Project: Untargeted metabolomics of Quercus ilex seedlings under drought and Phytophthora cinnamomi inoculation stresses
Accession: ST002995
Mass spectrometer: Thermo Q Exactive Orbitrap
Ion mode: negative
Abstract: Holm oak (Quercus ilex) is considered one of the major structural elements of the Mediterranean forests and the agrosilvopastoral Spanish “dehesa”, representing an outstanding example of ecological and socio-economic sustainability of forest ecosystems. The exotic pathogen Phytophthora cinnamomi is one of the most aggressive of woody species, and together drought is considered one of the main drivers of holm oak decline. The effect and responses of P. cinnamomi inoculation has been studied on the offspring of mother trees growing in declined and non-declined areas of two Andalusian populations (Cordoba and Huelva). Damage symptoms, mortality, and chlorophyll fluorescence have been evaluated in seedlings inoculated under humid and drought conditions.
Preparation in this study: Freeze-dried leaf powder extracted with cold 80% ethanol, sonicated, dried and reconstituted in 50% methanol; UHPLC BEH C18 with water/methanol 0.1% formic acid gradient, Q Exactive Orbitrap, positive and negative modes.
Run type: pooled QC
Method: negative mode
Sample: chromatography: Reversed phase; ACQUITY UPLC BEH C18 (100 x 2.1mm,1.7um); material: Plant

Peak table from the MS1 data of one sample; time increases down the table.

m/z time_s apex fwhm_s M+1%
78.9589 159 4.6e6 7 -
112.9854 160 2.6e8 3 2
112.9854 164 2.9e8 3 2
96.9694 164 6.3e7 13 -
164.9567 164 7.8e6 108 -
112.9854 166 2.7e8 4 2
325.0559 170 5.8e6 15 15
112.9854 171 2.8e8 3 -
235.9257 172 5.9e6 107 -
96.9694 172 5.3e7 12 -
112.9854 173 3.1e8 4 2
226.9781 173 5.2e6 92 -
451.1452 178 9.7e6 5 20
147.0661 179 5.1e6 9 7
113.9886 180 6.3e6 5 -
593.1293 181 5.1e6 7 34
301.0561 181 1.4e7 5 13
325.0560 182 1.1e7 4 14
113.9886 182 6.4e6 3 -
746.0933 185 6.3e6 3 76
153.0555 186 1.3e7 7 8
113.9886 186 6.1e6 19 -
686.0644 186 1.1e7 4 72
527.0640 186 5.5e6 4 55
96.9694 189 3.4e7 28 -
393.0493 190 5.1e6 3 17
610.0591 191 5.4e6 3 60
783.0677 193 1.4e7 3 39
391.0303 193 9.3e6 3 40
117.0555 195 7.6e6 5 6
469.0043 195 5.9e6 5 27
405.0491 195 5.5e6 3 16
112.9854 196 2.5e8 16 -
435.0928 196 1.0e7 8 21
576.1265 196 5.6e6 3 59
463.0879 197 1.4e7 3 22
751.1507 197 1.3e7 3 39
633.0724 198 5.8e6 3 33
602.0626 200 1.5e8 3 61
651.0502 200 1.0e7 3 59
613.0526 200 6.6e6 4 65
91.0035 204 8.2e6 89 -
593.1292 204 5.0e6 4 32
113.9886 205 5.4e6 12 -
112.9854 210 2.3e8 5 -
865.1973 210 6.2e6 5 47
153.0191 211 1.1e7 5 7
137.0241 216 6.6e6 5 7
577.1350 217 2.3e8 8 33
675.1109 217 1.5e7 17 31
285.0613 219 3.3e7 5 13
447.1139 220 1.1e7 6 18
113.9886 220 5.5e6 7 -
576.1262 220 5.0e6 4 71
96.9694 221 2.7e7 14 -
865.1980 221 3.1e7 3 51
603.0688 223 1.9e7 4 60
161.0817 223 8.8e6 3 7
720.1580 225 5.6e6 7 79
602.0620 228 3.8e7 3 60
747.1004 229 1.1e7 3 63
387.0483 231 1.0e8 5 18
325.0479 231 9.0e7 4 16
403.0640 231 8.1e7 4 20
137.0241 231 1.6e7 4 7
245.0814 231 5.4e6 4 13
869.2284 231 5.1e6 4 59
289.0714 231 1.3e9 4 16
579.1508 231 4.3e8 4 32
335.0768 231 8.8e7 6 18
352.0666 231 1.1e7 4 17
116.9283 231 1.0e7 6 -
577.1341 231 1.0e7 4 33
627.1710 232 1.8e7 3 27
357.0585 232 1.3e7 6 22
287.0557 232 1.3e7 6 17
337.0925 233 7.4e7 3 16
746.0933 234 5.2e6 4 69
329.0873 235 6.1e6 4 15
405.0492 236 1.2e7 3 17
561.1395 236 8.2e6 4 36
593.1294 239 5.6e6 4 31
96.9695 241 2.5e7 4 -
576.1267 241 8.5e6 6 69
112.9854 242 2.5e8 37 -
577.1345 243 2.7e7 4 33
401.1085 243 2.2e7 3 17
323.1343 244 1.5e7 4 14
483.1140 245 1.2e7 4 22
188.0351 246 1.4e7 4 9
603.0698 246 5.2e6 4 63
865.1975 246 1.1e7 14 53
348.1295 246 6.4e6 4 15
417.1035 249 1.8e7 3 19
113.9886 249 5.4e6 28 -
285.1340 249 5.0e6 4 16
369.0821 249 4.7e6 3 17
285.0612 251 4.9e6 4 12
453.1034 252 1.7e7 4 24
395.1916 252 1.1e7 3 18
96.9694 252 2.9e7 18 -
729.1451 252 1.9e7 3 40
443.1918 254 2.1e7 3 22
179.0347 254 5.8e6 4 10
437.1086 256 2.6e7 4 23
113.9886 259 5.5e6 5 -
291.0145 261 2.8e7 6 15
527.0640 261 1.2e7 4 57
96.9694 262 2.7e7 13 -
113.9886 262 5.5e6 3 -
577.1350 265 9.7e7 3 33
425.1662 265 2.3e7 3 19
346.1137 265 1.3e7 3 15
675.1108 265 8.6e6 3 31
305.0697 266 3.9e7 4 12
161.0817 266 3.2e7 3 8
401.0872 266 1.1e7 3 23
293.1241 267 3.6e7 4 13
371.1344 267 3.3e7 3 18
541.1920 267 7.1e6 4 27
385.1136 270 1.5e7 4 18
531.1922 270 7.4e6 3 24
289.0716 271 3.1e7 3 16
335.0768 271 5.4e6 3 19
112.9854 271 2.6e8 23 2
437.1084 271 1.9e7 3 22
541.1918 272 4.8e6 3 -
293.1240 274 1.7e7 3 12
449.1084 274 1.7e7 4 22
469.0043 274 1.5e7 3 23
397.1345 275 8.2e6 3 16
501.1822 276 1.3e7 4 22
382.1137 276 6.4e6 3 18
151.0398 276 5.1e6 23 8
425.1661 276 2.1e7 3 17
371.0977 276 5.2e6 3 18
451.2182 277 3.4e7 3 21
861.0886 277 6.1e6 7 83
463.1816 277 5.1e6 4 22
323.1343 278 2.4e7 3 14
285.1340 278 5.8e6 3 15
179.0711 279 2.3e7 3 10
785.0833 280 1.3e7 3 75
261.1340 281 7.2e6 3 12
513.1717 282 8.7e6 4 23
337.0925 282 7.4e6 3 18
401.1447 282 6.9e6 3 21
209.0816 282 5.9e6 3 13
523.1446 282 4.8e6 3 27
327.1082 285 4.3e7 3 16
96.9694 285 2.8e7 26 -
113.9886 285 6.3e6 19 -
397.1344 287 6.3e6 3 18
515.1971 287 5.1e6 5 24
937.0946 288 3.0e7 3 90
131.0711 290 8.6e7 4 7
199.0585 290 4.7e6 4 9
541.1920 292 7.8e6 3 25
181.0868 293 2.2e7 3 10
287.0670 293 6.0e6 3 14
113.9886 295 5.8e6 4 -
631.0931 295 8.7e6 4 32
493.1921 295 5.8e6 3 23
463.0515 296 3.9e7 4 22
201.1130 296 1.9e7 4 11
261.1339 296 7.6e6 3 11
391.1029 296 5.0e6 4 20
431.1919 297 2.1e8 5 21
499.1793 297 2.8e7 6 23
421.1629 297 1.7e7 6 21
483.1632 297 1.6e7 6 22
163.0398 298 3.6e7 4 9
366.1187 299 6.4e6 3 18
239.0921 299 6.2e6 3 -
451.1239 299 6.1e6 3 23
539.1761 299 5.5e6 3 28
441.0822 300 1.9e7 3 22
555.0747 300 5.6e6 3 28
515.1972 301 1.8e7 3 22
371.0980 302 5.0e7 3 17
439.1817 302 3.1e7 5 20
443.1553 303 9.2e6 3 25
499.1793 304 1.9e7 4 23
112.9854 304 3.0e8 25 2
431.1920 304 7.7e7 3 22
591.1500 304 6.8e6 3 29
483.1633 304 6.6e6 4 20
421.1628 304 6.6e6 4 19
433.2074 304 6.5e6 3 25
225.1129 305 9.2e6 3 13
91.0035 305 6.8e6 24 -
206.0819 306 4.9e6 3 12
435.1293 307 3.0e7 3 25
461.1661 307 2.5e7 3 21
385.1135 307 1.5e7 3 19
503.1167 307 7.2e6 3 25
619.0462 308 7.1e6 4 62
435.2229 308 1.1e7 3 22
301.1189 308 4.9e6 3 17
199.0973 309 1.4e7 3 10
303.0505 309 9.6e6 3 16
165.0554 309 9.3e6 4 10
417.0433 309 5.4e6 3 21
363.1193 310 6.2e6 4 19
113.9886 311 6.5e6 6 -
377.1811 311 5.2e6 3 21
513.1715 312 9.2e6 3 25
163.0398 312 7.5e6 3 10
203.1287 313 1.4e7 3 9
186.1133 313 5.8e6 3 -
201.1130 314 9.1e6 3 10
175.0245 314 5.7e6 8 6
387.0903 314 5.7e6 7 14
245.0928 315 1.1e7 3 15
479.0827 316 2.3e7 4 23
537.1970 317 1.3e7 3 30
501.1950 317 1.0e7 4 23
591.1323 317 6.6e6 3 -
433.2077 317 3.4e7 4 23
477.1396 317 1.3e7 4 25
96.9694 318 2.8e7 25 -
567.2075 318 5.5e6 6 34
112.9854 319 3.4e8 50 2
269.1392 319 1.9e8 3 15
167.0347 319 7.5e7 4 9
431.1917 319 1.8e7 7 20
337.1264 319 9.8e6 4 16
259.1102 319 6.9e6 3 14
787.2657 319 5.6e6 3 38
485.1872 320 1.6e7 4 20
281.0274 320 1.0e7 4 12
597.2181 320 6.4e6 3 33
549.1718 320 5.1e6 3 28
363.1444 321 6.2e6 5 20
189.0766 322 1.8e7 4 9
113.0605 322 8.0e6 3 6
257.0640 322 7.8e6 4 9
85.0658 322 7.8e6 4 -
157.0503 322 5.5e6 4 -
363.1194 322 5.2e6 3 20
115.0398 322 4.9e6 3 6
359.1342 322 4.7e6 4 16
385.1136 322 2.5e7 3 19
507.1497 322 1.3e7 3 28
375.1654 322 1.0e7 3 18
96.9695 323 2.5e7 4 -
621.1426 323 6.3e6 3 29
203.1287 324 7.2e6 4 11
597.2182 325 2.2e7 3 32
433.2074 325 1.7e7 4 22
551.2119 325 8.9e6 3 28
439.1815 325 8.9e6 4 21
501.1949 325 6.5e6 5 20
615.0991 326 8.2e7 4 31
729.0911 326 8.0e6 4 34
565.2283 327 3.3e7 4 30
611.2337 327 1.2e7 4 33
523.2022 327 5.5e6 7 23
375.1655 327 1.0e7 4 17
509.2230 327 8.0e6 4 23
248.9601 329 1.7e7 8 4
113.9886 329 6.8e6 11 -
96.9694 330 2.6e7 9 -
359.1342 331 4.8e6 4 20
433.0410 332 8.9e7 4 20
537.2179 332 9.7e6 4 24
867.0888 332 8.6e6 3 40
391.1608 334 6.2e7 4 18
459.1480 334 1.9e7 3 21
503.1402 334 1.2e7 3 23
497.3340 334 7.6e6 3 26
525.2181 335 2.8e7 4 24
377.1812 335 2.1e7 3 18
445.1689 335 7.9e6 3 24
113.9886 336 6.7e6 3 -
359.1343 336 5.7e6 3 15
495.2079 336 6.2e6 6 25
96.9695 337 2.5e7 9 -
439.1816 337 1.2e7 3 19
269.1393 338 2.6e7 4 15
535.2175 339 5.5e6 3 29
569.1868 340 8.6e6 4 32
248.9602 341 1.9e7 11 4
435.2230 341 4.7e6 3 22
551.2128 342 1.6e7 3 30
441.1761 342 9.8e6 3 23
365.1810 342 7.0e6 4 16
505.2073 342 6.6e6 3 29
359.1343 342 5.0e6 4 18
521.1656 343 4.9e6 4 29
447.0566 344 2.7e7 7 22
287.0558 344 1.2e7 3 15
463.0883 346 7.9e7 4 23
300.9986 346 5.5e7 4 15
583.2599 346 1.5e7 3 28
271.1549 346 1.1e7 3 15
375.1654 346 5.9e6 4 19
577.0803 346 5.9e6 5 26
298.9828 346 5.4e6 3 7
477.1972 346 5.0e6 5 22
531.0747 346 4.9e6 4 22
435.1080 349 9.2e6 3 23
537.1972 349 8.6e6 5 29
549.1007 349 5.1e6 3 31
435.1292 350 1.8e7 3 23
493.0984 350 8.1e6 4 24
96.9694 351 2.4e7 13 -
553.2495 351 1.7e7 4 27
579.2074 352 1.3e7 3 31
113.9887 352 7.2e6 17 -
459.1480 352 5.5e6 5 21
625.2130 352 5.1e6 3 30
345.1551 353 4.1e7 3 17
405.1761 353 9.9e6 3 17
467.1665 353 7.9e6 4 24
355.1481 353 7.7e6 4 15
455.1766 353 5.2e6 3 20
241.1555 353 5.0e6 4 14
509.2230 354 1.9e7 4 25
137.0242 354 1.1e7 4 8
571.2176 354 1.0e7 5 34
577.2107 354 6.9e6 5 25
509.2021 355 5.5e7 4 28
623.1949 355 1.7e7 3 30
545.1787 355 6.1e6 3 28
629.1138 355 4.9e6 3 31
599.1036 355 3.6e7 4 30
433.0770 355 1.6e7 4 21
393.1762 355 8.5e6 4 18
567.2650 355 8.2e6 4 29
449.2026 356 4.7e7 4 22
713.0960 356 5.0e6 4 38
112.9854 358 3.0e8 6 2
91.0035 358 6.5e6 10 -
453.1973 359 1.4e7 3 22
377.1811 360 1.1e7 8 18
405.1761 360 9.2e6 4 20
96.9695 360 2.2e7 3 -
435.1079 361 9.6e6 3 28
549.1006 361 5.7e6 3 31
591.1502 361 4.6e6 3 33
433.2074 364 2.8e7 5 22
501.1950 364 9.5e6 4 23
629.1140 365 3.8e7 4 33
610.4177 365 3.1e7 3 35
567.2649 365 1.8e7 5 28
743.1066 365 9.4e6 4 35
600.3888 365 7.7e6 4 33
678.4046 365 6.0e6 3 33
112.9854 366 3.3e8 7 2
549.1216 367 1.4e7 3 26
481.1346 367 1.1e7 3 24
447.0563 367 8.5e6 3 22
389.1238 368 2.6e7 3 23
377.1811 368 2.1e7 5 19
435.1290 368 1.6e7 4 23
503.1166 368 1.5e7 3 24
541.1342 368 5.5e6 3 29
571.2173 369 8.8e6 3 35
415.1971 370 1.8e8 4 22
419.2281 370 1.3e7 3 23
405.1673 370 1.1e7 4 21
467.1680 370 7.4e6 4 26
483.1845 370 6.5e7 4 23
551.2128 370 5.5e7 3 28
479.2128 370 1.1e7 7 21
203.1286 370 4.8e6 3 -
447.0929 371 4.0e7 4 23
113.9886 371 7.4e6 4 -
619.1998 371 6.2e6 4 31
497.1658 371 4.7e6 7 27
539.2126 372 2.1e7 4 25
493.2285 373 7.5e6 5 25
91.0035 373 6.8e6 23 -
547.2386 373 5.2e6 4 26
583.1085 374 4.8e6 4 28
96.9694 374 2.4e7 10 -
537.2544 374 2.1e7 3 26
477.1035 375 3.9e7 4 24
507.1134 376 1.2e7 4 24
555.2070 376 5.6e6 3 26
415.1971 379 3.5e7 3 20
483.1843 379 1.7e7 3 23
417.2130 379 7.0e6 3 22
112.9854 381 3.4e8 20 -
183.1023 382 4.9e7 4 11
96.9694 382 2.4e7 10 -
461.0721 382 5.1e6 4 25
587.2338 383 2.1e7 4 30
315.1445 383 1.1e7 4 14
655.2212 383 5.3e6 4 29
197.0817 383 6.2e7 4 11
153.0919 383 1.3e7 4 9
219.0635 383 7.1e6 4 9
539.2126 384 6.4e6 4 28
187.0973 385 8.1e6 3 9
429.1758 386 4.9e6 6 25
509.2229 387 1.4e7 3 24
431.1917 387 1.3e7 3 21
417.2125 387 1.3e7 3 22
